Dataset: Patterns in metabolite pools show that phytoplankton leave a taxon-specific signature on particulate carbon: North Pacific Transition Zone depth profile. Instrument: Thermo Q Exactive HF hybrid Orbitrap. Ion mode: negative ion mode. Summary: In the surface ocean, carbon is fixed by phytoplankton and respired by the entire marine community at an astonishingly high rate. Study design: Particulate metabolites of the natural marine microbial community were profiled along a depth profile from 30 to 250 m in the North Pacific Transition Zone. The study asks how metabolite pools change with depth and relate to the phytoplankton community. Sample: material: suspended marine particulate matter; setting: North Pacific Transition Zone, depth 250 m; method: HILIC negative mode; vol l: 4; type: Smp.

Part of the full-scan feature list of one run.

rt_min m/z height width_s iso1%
14.73 227.558 5.8e5 26 -
14.73 121.044 4.8e5 11 -
14.74 292.896 6.6e6 17 -
14.74 97.205 2.1e6 12 -
14.74 96.714 2.1e6 7 -
14.74 61.115 8.9e5 38 -
14.74 60.870 8.4e5 17 -
14.74 414.829 6.1e5 17 -
14.74 103.039 6.1e5 49 -
14.76 100.959 7.2e5 18 -
14.76 735.846 5.7e5 16 -
14.77 96.941 2.0e6 11 -
14.77 60.983 1.1e6 16 -
14.77 84.008 6.2e5 35 -
14.77 116.934 5.6e5 120 -
14.79 412.832 1.7e6 29 -
14.79 103.998 1.3e6 24 -
14.79 95.951 6.6e5 13 -
14.79 81.952 5.5e5 16 -
14.80 314.865 1.2e7 31 -
14.80 316.861 3.0e6 31 9
14.80 96.870 4.9e5 22 -
14.82 96.909 1.4e6 16 -
14.82 227.555 6.4e5 18 -
14.82 96.888 6.4e5 19 -
14.83 111.946 5.5e5 16 -
14.88 96.714 1.3e6 12 -
14.90 60.983 1.0e6 3 -
14.91 114.935 1.0e6 197 -
14.93 216.909 1.6e6 41 -
14.99 60.870 7.8e5 13 -
15.05 61.003 7.2e5 10 -
15.13 96.714 7.4e5 9 -
15.13 60.870 6.6e5 8 -
15.14 106.040 2.2e6 9 -
15.14 103.998 1.4e6 15 -
15.14 83.024 9.6e5 8 -
15.16 60.983 1.3e6 15 -
15.21 106.040 3.3e6 4 -
15.21 60.008 3.2e6 192 -
15.21 107.035 1.2e6 7 -
15.21 132.056 6.3e5 9 -
15.22 216.897 2.8e6 46 -
15.22 218.894 5.6e5 39 -
15.24 60.992 7.1e8 652 -
15.28 136.939 3.7e6 49 -
15.28 125.899 6.8e5 41 -
15.30 118.941 7.1e5 27 -
15.33 337.907 7.9e5 231 -
15.33 137.940 6.2e5 55 -
15.36 138.937 4.9e5 23 -
15.38 152.917 5.3e5 39 -
15.41 60.870 8.0e5 18 -
15.64 97.958 8.2e5 23 -
15.65 109.040 7.5e5 16 -
15.67 98.966 3.3e6 6 -
15.67 83.024 9.1e5 5 -
15.70 60.983 1.0e6 8 -
15.79 106.040 2.8e6 10 4
15.79 107.035 1.0e6 10 -
15.79 132.056 5.4e5 10 -
15.79 91.029 4.8e5 9 -
15.85 88.987 4.9e5 20 -
15.90 98.955 2.7e6 20 -
15.90 60.983 1.0e6 11 -
15.97 125.899 5.5e5 45 -
15.99 60.983 1.1e6 6 -
16.01 60.870 7.8e5 6 -
16.01 94.980 6.8e5 57 -
16.04 60.967 1.1e6 8 -
16.05 61.017 1.1e6 3 -
16.11 320.828 4.7e5 18 -
16.16 107.035 7.3e5 13 -
16.19 61.017 8.6e5 6 -
16.19 60.870 6.3e5 5 -
16.22 114.935 8.2e5 5 -
16.27 123.901 1.2e6 19 -
16.28 74.993 2.9e6 61 -
16.31 61.001 1.2e6 30 -
16.42 60.983 1.2e6 16 -
16.44 116.928 1.3e6 19 -
16.45 98.966 2.7e6 7 -
16.45 106.040 2.6e6 7 -
16.45 107.035 8.5e5 6 -
16.45 60.870 7.9e5 5 -
16.45 109.040 7.4e5 28 -
16.51 60.870 4.8e5 5 -
16.56 60.967 1.4e6 6 -
16.56 61.017 1.2e6 7 -
16.58 107.035 1.0e6 4 -
16.62 98.966 2.6e6 6 -
16.64 60.870 4.9e5 10 -
16.77 116.928 2.0e6 25 -
16.77 114.935 9.0e5 48 -
16.78 60.983 1.1e6 17 -
16.83 98.966 2.9e6 14 -
16.83 132.056 6.4e5 5 -
16.84 106.040 2.0e6 5 -
16.84 107.035 6.9e5 5 -
16.86 94.980 7.7e5 67 -
16.87 61.017 9.3e5 9 -
16.89 60.967 1.5e6 6 -
16.90 61.017 5.5e5 7 -
16.98 106.040 3.1e6 7 -
16.98 83.024 9.3e5 4 -
16.98 60.870 7.5e5 10 -
17.00 98.966 2.4e6 9 -
17.03 145.051 6.2e5 9 -
17.06 106.040 4.8e6 6 5
17.06 107.035 1.9e6 7 -
17.06 109.040 1.4e6 7 -
17.06 132.056 9.8e5 7 -
17.06 91.029 8.0e5 7 -
17.06 131.036 4.9e5 7 -
17.11 60.983 9.6e5 15 -
17.17 74.993 3.1e6 59 -
17.18 98.966 2.7e6 10 -
17.29 98.966 2.8e6 6 -
17.31 60.983 1.0e6 19 -
17.35 115.076 4.9e5 261 -
17.38 107.035 7.2e5 5 -
17.41 114.935 8.4e5 31 -
17.45 98.966 2.7e6 30 -
17.45 60.870 6.2e5 12 -
17.48 83.024 6.1e5 10 -
17.54 61.017 9.7e5 10 -
17.55 125.899 6.0e5 71 -
17.57 123.901 1.3e6 74 -
17.63 60.870 6.2e5 6 -
17.69 106.040 2.8e6 4 5
17.69 107.035 1.2e6 4 -
17.69 60.983 1.2e6 24 -
17.69 109.040 9.5e5 8 -
17.69 91.029 6.1e5 4 -
17.69 132.056 6.0e5 7 -
17.69 68.013 4.9e5 11 -
17.74 99.925 7.0e5 14 -
17.75 60.967 1.3e6 10 -
17.78 116.928 6.6e6 11 -
17.80 117.928 8.4e5 10 -
17.80 134.894 5.3e5 9 -
17.81 143.915 7.2e5 12 -
17.83 74.993 3.1e6 18 -
17.89 98.966 2.0e6 4 -
17.91 60.983 1.2e6 8 -
17.91 135.944 5.5e5 88 -
17.94 60.967 1.3e6 5 -
17.94 61.017 7.2e5 5 -
18.00 114.935 8.7e5 23 -
18.05 96.959 6.0e6 23 -
18.12 74.993 3.2e6 33 -
18.14 60.967 1.4e6 6 -
18.15 61.017 1.1e6 11 -
18.15 60.983 9.8e5 10 -
18.15 60.870 8.0e5 15 -
18.21 107.035 1.1e6 20 -
18.28 60.983 1.0e6 10 -
18.34 83.024 1.2e6 6 -
18.34 61.001 7.9e5 7 -
18.34 68.013 5.3e5 7 -
18.40 96.959 2.9e6 11 -
18.40 60.967 1.4e6 8 -
18.45 60.983 9.8e5 5 -
18.45 61.017 8.9e5 11 -
18.54 83.024 1.3e6 5 -
18.55 106.040 3.4e6 6 -
18.55 60.983 1.2e6 17 -
18.55 145.051 5.6e5 8 -
18.57 61.002 4.9e5 13 -
18.58 96.959 2.8e6 4 -
18.63 96.959 2.5e6 4 -
18.66 60.870 8.4e5 6 -
18.69 96.959 2.3e6 6 -
18.72 90.970 1.3e6 204 -
18.74 106.040 3.3e6 8 -
18.74 107.035 1.3e6 8 -
18.74 92.024 5.2e5 4 -
18.80 125.899 5.4e5 56 -
18.83 60.983 8.7e5 11 -
18.85 98.966 2.5e6 65 -
18.88 60.967 1.2e6 14 -
18.89 60.983 1.2e6 20 -
18.89 61.017 5.6e5 9 -
18.91 106.040 5.3e6 4 -
18.91 107.035 2.0e6 4 -
18.91 83.024 1.8e6 4 -
18.91 109.040 1.8e6 4 -
18.91 132.056 8.2e5 6 -
18.91 91.029 7.8e5 4 -
18.91 68.013 7.6e5 4 -
18.91 145.051 7.6e5 4 -
18.91 92.024 6.3e5 5 -
18.91 136.051 6.0e5 4 -
18.91 131.036 5.4e5 6 -
18.91 82.029 4.8e5 7 -
18.91 148.051 4.8e5 6 -
18.91 122.035 4.7e5 5 -
18.91 120.056 4.7e5 6 -
18.98 114.935 9.1e5 164 -
19.00 60.870 7.2e5 6 -
